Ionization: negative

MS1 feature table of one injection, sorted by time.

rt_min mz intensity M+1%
9.94 126.935 1.3e1 -
9.94 178.979 1.0e1 -
9.94 183.015 1.4e1 -
9.94 164.904 4.1e0 -
9.96 145.936 1.7e1 -
9.96 178.986 1.0e1 -
9.97 134.897 1.1e1 -
9.97 187.981 9.1e0 -
9.97 431.182 5.1e0 -
9.99 172.867 1.2e1 -
9.99 187.853 1.1e1 -
10.01 218.874 1.4e1 -
10.02 249.189 1.0e1 -
10.04 117.928 3.4e1 -
10.04 162.985 1.8e1 -
10.04 173.872 1.8e1 -
10.04 262.850 1.1e1 -
10.05 145.932 2.2e1 -
10.05 147.937 3.0e0 -
10.05 485.282 1.8e1 -
10.05 118.992 8.1e0 -
10.05 142.943 4.1e0 -
10.06 134.895 1.4e1 -
10.07 125.932 2.8e1 -
10.08 675.348 4.9e1 -
10.08 721.348 2.8e1 -
10.08 676.364 1.8e1 29
10.08 173.931 6.1e0 -
10.09 174.875 1.5e1 -
10.10 125.928 3.0e1 -
10.10 123.899 5.8e0 -
10.10 774.265 5.1e0 -
10.11 118.929 1.2e1 -
10.11 113.929 6.1e0 -
10.11 216.850 9.1e0 -
10.12 368.960 5.1e0 -
10.13 146.939 2.2e1 -
10.13 173.876 1.4e1 -
10.13 249.181 1.3e1 -
10.16 262.864 1.1e1 -
10.16 160.905 5.1e0 -
10.16 134.990 1.6e1 -
10.17 176.860 8.1e0 -
10.17 649.325 4.1e0 -
10.18 199.848 1.5e1 -
10.19 199.854 1.8e1 -
10.19 173.936 7.1e0 -
10.19 104.930 5.1e0 -
10.20 485.273 1.6e1 -
10.22 129.881 4.1e0 -
10.22 206.910 3.0e0 -
10.23 102.949 3.3e1 -
10.23 431.175 8.1e0 -
10.24 173.927 1.0e1 -
10.24 183.023 7.1e0 -
10.25 125.932 3.2e1 -
10.25 146.936 2.4e1 -
10.25 217.859 1.1e1 -
10.27 206.975 3.5e1 -
10.27 112.990 1.1e1 -
10.27 496.734 5.1e0 -
10.27 118.932 1.4e1 -
10.28 137.010 4.3e1 -
10.28 109.943 5.1e0 -
10.29 162.988 1.6e1 -
10.29 101.933 1.3e1 -
10.29 151.921 4.1e0 -
10.30 102.951 2.9e1 -
10.30 188.862 7.1e0 -
10.31 168.994 3.0e0 -
10.32 187.856 1.2e1 -
10.33 126.931 9.0e0 -
10.33 189.879 3.0e0 -
10.35 173.873 2.2e1 -
10.35 235.925 6.1e0 -
10.36 178.988 6.0e0 -
10.37 162.980 1.7e1 -
10.37 815.481 8.1e0 -
10.37 113.926 5.1e0 -
10.38 125.929 3.3e1 -
10.38 262.854 1.3e1 -
10.38 100.934 5.2e1 -
10.38 102.948 2.9e1 -
10.38 118.994 1.5e1 -
10.39 171.936 6.1e0 -
10.40 117.926 3.8e1 -
10.40 263.861 5.1e0 -
10.41 172.865 1.2e1 -
10.43 109.945 6.1e0 -
10.44 125.932 3.1e1 -
10.44 134.897 1.8e1 -
10.44 173.925 8.1e0 -
10.44 130.889 5.6e0 -
10.44 352.854 5.1e0 -
10.45 418.965 1.8e1 -
10.46 178.980 1.3e1 -
10.47 145.932 2.4e1 -
10.47 188.858 4.1e0 -
10.48 199.847 1.4e1 -
10.49 174.872 1.9e1 -
10.49 183.017 1.6e1 -
10.49 136.896 7.1e0 -
10.49 142.932 5.7e0 -
10.49 344.864 5.1e0 -
10.49 187.981 1.1e1 -
10.49 198.865 7.1e0 -
10.49 229.017 6.1e0 -
10.51 187.856 1.7e1 -
10.51 134.989 1.5e1 -
10.51 118.928 1.3e1 -
10.51 154.939 7.1e0 -
10.51 110.947 6.1e0 -
10.52 101.936 1.3e1 -
10.53 272.790 1.0e1 -
10.54 206.972 3.3e1 -
10.54 145.932 1.9e1 -
10.54 216.843 1.0e1 -
10.54 112.984 7.1e0 -
10.55 154.935 6.1e0 -
10.55 102.951 2.9e1 -
10.55 162.979 1.4e1 -
10.56 199.857 1.7e1 -
10.56 161.919 3.0e0 -
10.57 125.931 2.8e1 -
10.57 146.938 2.2e1 -
10.58 144.924 4.1e1 -
10.58 165.900 4.8e0 -
10.60 418.975 2.5e1 -
10.60 112.991 8.1e0 -
10.61 103.920 1.5e1 -
10.62 113.926 8.1e0 -
10.62 189.856 5.1e0 -
10.62 263.866 4.1e0 -
10.62 376.785 4.1e0 -
10.62 129.929 4.1e0 -
10.63 187.853 1.6e1 -
10.63 118.992 1.1e1 -
10.63 200.858 1.1e1 -
10.63 216.851 1.0e1 -
10.64 102.947 2.8e1 -
10.64 143.986 6.1e0 -
10.66 114.934 1.3e1 -
10.66 112.982 7.5e0 -
10.66 171.878 5.1e0 -
10.69 183.018 1.3e1 -
10.69 190.867 4.6e0 -
10.71 162.985 2.0e1 -
10.71 562.294 5.1e0 -
10.71 114.938 2.0e1 -
10.71 103.919 1.6e1 -
10.72 103.922 1.5e1 -
10.72 136.890 8.1e0 -
10.73 815.491 8.4e0 -
10.73 158.903 5.6e0 -
10.74 102.946 2.4e1 -
10.75 218.867 1.7e1 -
10.76 117.929 3.7e1 -
10.76 144.927 3.2e1 -
10.76 112.986 1.0e1 -
10.77 134.895 1.5e1 -
10.77 146.936 1.9e1 -
10.77 134.988 1.4e1 -
10.78 174.872 1.5e1 -
10.78 187.979 1.1e1 -
10.80 137.008 3.1e1 -
10.80 110.944 8.1e0 -
10.81 418.978 2.4e1 -
10.81 235.928 8.1e0 -
10.82 218.864 9.1e0 -
10.82 198.868 7.1e0 -
10.83 101.940 1.7e1 -
10.84 485.276 8.2e0 -
10.84 656.666 4.1e0 -
10.85 151.923 7.1e0 -
10.85 197.859 4.1e0 -
10.86 137.011 2.6e1 -
10.87 134.992 1.4e1 -
10.87 287.771 9.1e0 -
10.87 129.926 5.1e0 -
10.88 126.936 7.1e0 -
10.88 146.936 1.8e1 -
10.89 125.929 3.6e1 -
10.89 457.784 6.1e0 -
10.92 102.949 3.7e1 -
10.92 137.006 2.8e1 -
10.92 169.880 6.1e0 -
10.93 110.949 4.1e0 -
10.93 418.967 2.5e1 -
10.93 297.151 1.0e1 -
10.93 168.993 7.1e0 -
10.94 485.278 9.1e0 -
10.95 123.906 3.0e0 -
10.96 134.988 1.5e1 -
10.98 145.930 2.1e1 -
10.98 118.997 1.2e1 -
10.99 146.941 2.1e1 -
10.99 173.870 1.5e1 -
10.99 190.932 1.4e1 -
11.00 173.929 9.7e0 -
11.00 169.874 3.0e0 -
